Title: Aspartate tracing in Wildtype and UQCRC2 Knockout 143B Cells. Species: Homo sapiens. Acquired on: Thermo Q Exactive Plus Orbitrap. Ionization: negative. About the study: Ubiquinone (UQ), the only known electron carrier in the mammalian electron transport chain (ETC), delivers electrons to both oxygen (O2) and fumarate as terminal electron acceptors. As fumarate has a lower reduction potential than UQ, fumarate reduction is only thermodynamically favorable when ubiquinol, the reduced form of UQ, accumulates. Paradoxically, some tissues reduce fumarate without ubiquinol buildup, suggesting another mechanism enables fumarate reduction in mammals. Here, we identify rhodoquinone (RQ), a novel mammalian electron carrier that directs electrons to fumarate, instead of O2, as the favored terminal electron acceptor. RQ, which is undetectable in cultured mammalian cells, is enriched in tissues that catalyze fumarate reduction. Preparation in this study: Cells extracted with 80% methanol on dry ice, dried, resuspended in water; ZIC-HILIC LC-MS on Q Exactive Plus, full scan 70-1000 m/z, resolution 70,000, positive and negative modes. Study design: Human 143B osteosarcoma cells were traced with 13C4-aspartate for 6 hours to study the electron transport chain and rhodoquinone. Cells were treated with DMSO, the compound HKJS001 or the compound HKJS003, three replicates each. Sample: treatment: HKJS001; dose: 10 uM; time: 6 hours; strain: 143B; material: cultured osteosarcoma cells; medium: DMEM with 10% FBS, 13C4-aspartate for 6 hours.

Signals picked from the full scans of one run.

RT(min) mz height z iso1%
6.00 173.056 4.5e4 - -
6.00 319.076 2.8e4 - -
6.00 122.060 2.6e4 - -
6.00 195.905 2.5e4 - -
6.00 265.057 4.0e4 - -
6.02 107.035 2.1e5 - -
6.02 132.055 1.8e5 - -
6.02 118.040 8.1e4 - -
6.02 392.126 5.7e4 1 17
6.02 134.035 5.4e4 - -
6.02 150.066 4.7e4 - -
6.02 108.020 4.7e4 - -
6.02 107.043 4.6e4 - -
6.02 133.051 3.8e4 - -
6.02 127.050 3.7e4 - -
6.02 153.054 3.4e4 - -
6.02 120.044 3.1e4 - -
6.02 186.077 3.1e4 - -
6.02 147.066 3.0e4 - -
6.02 175.061 2.7e4 - -
6.03 359.131 2.4e4 - -
6.05 157.128 7.5e4 - -
6.05 121.051 4.9e4 - -
6.05 241.038 3.3e4 - -
6.05 111.080 3.2e4 - -
6.05 93.000 2.8e4 - -
6.07 156.065 4.6e4 - -
6.07 192.033 3.0e4 - -
6.08 231.023 1.0e5 - -
6.10 101.023 2.2e5 - -
6.10 157.116 6.7e4 - -
6.12 84.044 7.2e4 - -
6.12 161.008 3.5e4 - -
6.12 166.086 3.1e4 - -
6.12 107.933 3.0e4 - -
6.12 88.002 2.7e4 - -
6.15 70.028 3.6e4 - -
6.15 320.011 3.5e4 - -
6.15 144.029 3.4e4 - -
6.15 142.094 2.9e4 - -
